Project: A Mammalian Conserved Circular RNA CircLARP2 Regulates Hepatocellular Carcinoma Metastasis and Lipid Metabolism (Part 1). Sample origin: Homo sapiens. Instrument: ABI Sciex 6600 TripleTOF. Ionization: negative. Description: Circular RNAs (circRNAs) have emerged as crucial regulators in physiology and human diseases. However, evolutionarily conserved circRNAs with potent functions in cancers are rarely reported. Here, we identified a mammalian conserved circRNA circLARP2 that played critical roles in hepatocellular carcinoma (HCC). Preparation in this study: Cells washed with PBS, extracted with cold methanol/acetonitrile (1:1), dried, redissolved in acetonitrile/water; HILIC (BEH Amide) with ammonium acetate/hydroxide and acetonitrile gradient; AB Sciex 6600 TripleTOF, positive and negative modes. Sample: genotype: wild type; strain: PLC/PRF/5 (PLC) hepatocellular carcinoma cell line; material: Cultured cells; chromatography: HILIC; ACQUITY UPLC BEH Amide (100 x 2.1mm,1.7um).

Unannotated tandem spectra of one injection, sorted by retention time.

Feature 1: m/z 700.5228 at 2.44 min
700.5166 100
281.2485 59
253.2142 20
698.5135 15
255.2328 11
279.2303 7
282.2462 7
436.2876 5
251.2036 4
444.2895 3

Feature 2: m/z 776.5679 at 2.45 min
702.5337 100
740.5231 43
279.2280 24
776.5576 23
253.2186 20
738.5094 10
716.5130 7
227.2038 7
703.5471 6
738.4903 5
305.2455 4
357.2795 4
690.5150 4

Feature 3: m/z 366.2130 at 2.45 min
170.1035 100
256.1158 50

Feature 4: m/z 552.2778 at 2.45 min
327.2261 100
253.2231 67
256.1112 67
478.2801 67
283.2267 33
478.2985 33
552.2792 33

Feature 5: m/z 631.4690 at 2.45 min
377.2503 100
327.2363 50
478.2954 50
281.2438 25
283.2291 25
478.2770 25

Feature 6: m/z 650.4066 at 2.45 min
650.4103 100
171.1038 33
227.1974 33
631.4009 33
631.4433 33
631.4716 33
632.3758 33

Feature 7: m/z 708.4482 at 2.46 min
227.1995 100
676.5224 100
634.3809 60
676.4822 60
171.1001 40
255.2417 40
303.2333 40
635.4076 40
676.3981 40
241.2076 20
255.2238 20
256.2417 20
393.2372 20
648.4337 20
676.4347 20
676.5662 20

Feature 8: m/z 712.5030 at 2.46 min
712.4979 100
279.2280 44
253.2253 35
634.4021 35
267.2231 26
676.5005 26
277.2124 17
281.2509 17
251.1925 9
255.2260 9
293.2385 9
631.4362 9
634.3773 9
634.4233 9
662.4633 9
676.4384 9
708.4492 9
708.5165 9

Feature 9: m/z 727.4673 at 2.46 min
281.2462 100
282.2509 46
253.2231 43
645.4495 43
712.4866 40
267.2300 24
279.2327 24
280.2315 24
713.5184 24
227.1889 16
255.2238 16
462.2861 16
463.2927 16
645.4031 16
725.2581 16
152.9913 8
253.2030 8
255.2462 8
277.2170 8
280.2432 8
307.2618 8
391.2224 8
419.2553 8
445.2763 8
478.2893 8
634.3915 8
662.4525 8
662.4741 8

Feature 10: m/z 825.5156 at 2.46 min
727.5303 100
281.2509 30
728.5161 30
728.5843 24
728.5502 24
282.2533 18
645.4495 18
253.2186 12
645.4709 12
713.4997 12
743.5010 12
743.5278 12
743.5623 12
751.5263 12
94.9778 6
279.2327 6
281.2674 6
377.2257 6
712.4754 6
727.4583 6
727.5834 6
742.5358 6
744.5205 6
773.5651 6

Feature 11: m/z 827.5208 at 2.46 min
827.5270 100
825.5032 34
727.5530 27
742.5281 27
753.5577 27
728.5426 20
825.5436 20
94.9847 13
281.2533 13
743.5316 13
745.5637 13
753.5230 13
41.9994 7
61.9869 7
279.2209 7
645.4673 7
717.5063 7
728.5046 7
743.5508 7
745.5176 7
754.5532 7
825.5839 7

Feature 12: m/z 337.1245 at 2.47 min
74.0237 100
197.1141 100
250.0889 100
255.1675 100
255.2236 100

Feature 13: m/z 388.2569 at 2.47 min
61.9880 100
41.9994 50
59.0143 50
169.0897 50

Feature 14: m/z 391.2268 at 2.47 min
61.9880 100
192.0591 100
74.0056 67
255.2326 67
165.0469 33

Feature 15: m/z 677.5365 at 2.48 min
227.1973 100
228.2065 60
255.2349 45
241.2075 30
242.2277 30
466.3188 30
78.9559 15
171.1129 15
391.2111 15
452.2622 15
606.3214 15
619.4355 15

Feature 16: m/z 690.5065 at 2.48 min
690.5146 100
227.2015 86
255.2326 65
688.4890 41
253.2140 24
256.2415 12
480.3009 7
228.2065 5
452.2771 5

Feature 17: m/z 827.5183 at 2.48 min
690.5072 100
764.5205 50
827.5145 47
714.5056 17
227.1973 8
255.2326 8
303.2282 8
691.5008 8
715.4937 5
745.5518 5

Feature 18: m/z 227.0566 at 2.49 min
98.0061 100
158.0642 50
59.0133 25
61.9859 25
128.0462 25
130.0607 25

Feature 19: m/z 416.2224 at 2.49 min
338.2886 100
59.0101 50
74.0020 50
87.0073 50
130.0879 50
165.0524 50
174.0480 50
192.0535 50
193.0361 50
193.0459 50
256.1091 50
269.2622 50
281.0390 50
355.0919 50
416.2170 50

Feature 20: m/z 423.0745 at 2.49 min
78.9585 100
255.2216 100
287.1373 100
59.0176 50
90.9382 50
121.0329 50
135.0480 50
148.0268 50
193.0420 50
255.1116 50

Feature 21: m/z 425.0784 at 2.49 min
61.9870 100
92.9349 100
127.0560 100
287.1373 100
96.9572 50
110.9860 50
363.3207 50

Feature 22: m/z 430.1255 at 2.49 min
61.9914 100
192.0437 100
59.0133 67
311.1559 67
192.0535 33
223.0317 33
425.2410 33

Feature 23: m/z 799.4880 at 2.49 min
799.4943 100
717.5141 17
281.2534 8
714.4799 8
714.5099 8
726.5493 8
253.2165 6
698.4952 6
716.5208 6
742.5169 6
747.5566 6
61.9859 3
96.9545 3
121.9389 3
255.2306 3
256.2440 3
310.2668 3
480.3229 3
701.4283 3
714.5438 3
717.4088 3
740.5425 3
742.5437 3
763.3950 3
781.4995 3

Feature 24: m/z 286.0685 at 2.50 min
158.0660 100
177.0248 50
186.0528 50
204.0613 50

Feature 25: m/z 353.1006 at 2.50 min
147.0455 100
93.0338 50
96.9586 50
165.0524 50
204.0613 50

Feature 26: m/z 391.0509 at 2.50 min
192.0515 100
74.0105 80
61.9881 60
255.2328 40
59.0209 20
147.0489 20

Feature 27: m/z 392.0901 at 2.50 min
61.9903 100
74.0081 40
192.0437 40
193.0459 40
204.0654 40
59.0155 20
117.9640 20
165.0506 20
224.0632 20
229.1268 20

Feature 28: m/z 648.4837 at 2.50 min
648.4769 100
185.1187 75
255.2306 75
227.1996 50
648.4912 50
171.1001 25
187.0912 25
366.1196 25

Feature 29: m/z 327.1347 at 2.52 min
57.0407 100
59.0111 100
61.9858 100
165.0398 100

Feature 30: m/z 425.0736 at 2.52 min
192.0476 100
61.9903 34
92.9348 22
171.0578 22
255.1228 22
74.0068 11
78.9597 11
117.0333 11
128.0001 11
201.0237 11
287.1349 11

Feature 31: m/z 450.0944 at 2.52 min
117.9578 100
287.1373 87
61.9870 59
253.2164 44
291.0985 44
130.0831 30
169.1007 30
189.0740 30
260.0729 30
362.0977 30
362.1190 30
134.0570 15
149.0423 15
149.0578 15
174.0498 15
192.0456 15
196.0366 15
199.0106 15
212.0709 15
215.0875 15
243.0048 15
250.0491 15
255.0959 15
361.0957 15

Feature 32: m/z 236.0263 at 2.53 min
61.9903 100
79.9567 50

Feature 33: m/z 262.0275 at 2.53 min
158.0624 100
63.9605 50
87.0060 50

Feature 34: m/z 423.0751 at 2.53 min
287.1349 100
90.9382 60
250.0535 40
59.0101 20
61.9870 20
92.9254 20
148.0217 20
165.0524 20
169.0916 20
169.1026 20
174.0554 20
237.2198 20

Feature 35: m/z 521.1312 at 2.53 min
192.0437 100
165.0506 43
380.0912 28
436.2759 28
74.0044 14
147.0488 14
169.0989 14
289.0978 14
485.2626 14
503.2333 14

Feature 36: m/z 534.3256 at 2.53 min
281.2462 100
281.2533 100
174.0628 67
192.0515 67
309.2898 67
44.9960 33
61.9881 33
192.0359 33
253.2052 33
270.0628 33
309.2701 33
361.0957 33
428.9724 33
476.2725 33

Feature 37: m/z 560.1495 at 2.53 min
192.0515 100
281.2533 36
560.1430 36
204.0653 24
226.0467 24
419.1058 24
478.2986 24
253.9974 12
283.2693 12
289.0978 12
309.2676 12
361.1758 12
419.0799 12
508.3337 12
524.2780 12

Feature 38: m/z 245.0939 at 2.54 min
74.0298 100
116.9284 50
155.1155 50

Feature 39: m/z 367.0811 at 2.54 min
59.0144 100
179.0364 50
255.1070 50

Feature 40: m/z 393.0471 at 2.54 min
74.0092 100
192.0417 100
59.0122 33
61.9869 33
76.0001 33
119.0147 33
193.0536 33
194.0486 33

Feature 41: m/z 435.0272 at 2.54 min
255.2282 100
61.9869 67
192.0397 67
192.0534 67
193.0575 67
74.0068 33
78.9522 33
152.9913 33
194.0506 33
204.0673 33
226.0382 33
289.0977 33
347.0827 33

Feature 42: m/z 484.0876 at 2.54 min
128.0096 100
192.0475 35
74.0092 18
343.0370 18
171.0449 9
171.0578 9
196.0326 9
255.1115 9
281.2438 9

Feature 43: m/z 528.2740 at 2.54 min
303.2235 100
192.0417 40
128.0016 20
174.0516 20
242.0245 20
259.2397 20
282.2344 20
301.1619 20
397.1002 20
478.2892 20
492.2333 20
528.2718 20

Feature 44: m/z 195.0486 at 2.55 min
59.0133 100
42.0030 50
59.0068 50
107.0469 50

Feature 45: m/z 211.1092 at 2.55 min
61.9914 100
129.0498 50

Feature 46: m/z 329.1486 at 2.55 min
227.0682 100
227.0809 100
62.9654 33
147.0454 33
165.0596 33
168.0189 33
171.1037 33
226.0720 33

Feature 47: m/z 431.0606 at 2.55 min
59.0165 100
174.0498 100
192.0475 100
128.0080 50
152.9930 50
371.1346 50
387.1061 50

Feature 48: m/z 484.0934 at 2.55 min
128.0112 100
74.0092 33
192.0456 33
128.0223 16
289.0977 16

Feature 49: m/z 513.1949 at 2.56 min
192.0456 100
301.1058 67
301.1229 67
345.1483 67
128.0096 33
152.9913 33
155.0420 33
174.0516 33
194.0486 33
201.0177 33
389.1629 33
469.2516 33

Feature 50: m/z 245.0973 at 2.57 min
74.0238 100
71.9960 67
74.0032 67
74.0310 67
59.0111 33

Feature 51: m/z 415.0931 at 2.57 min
192.0476 100
74.0093 23
59.0133 9
113.0741 9
171.0633 9
337.2839 9
74.0213 5
85.0407 5
174.0479 5
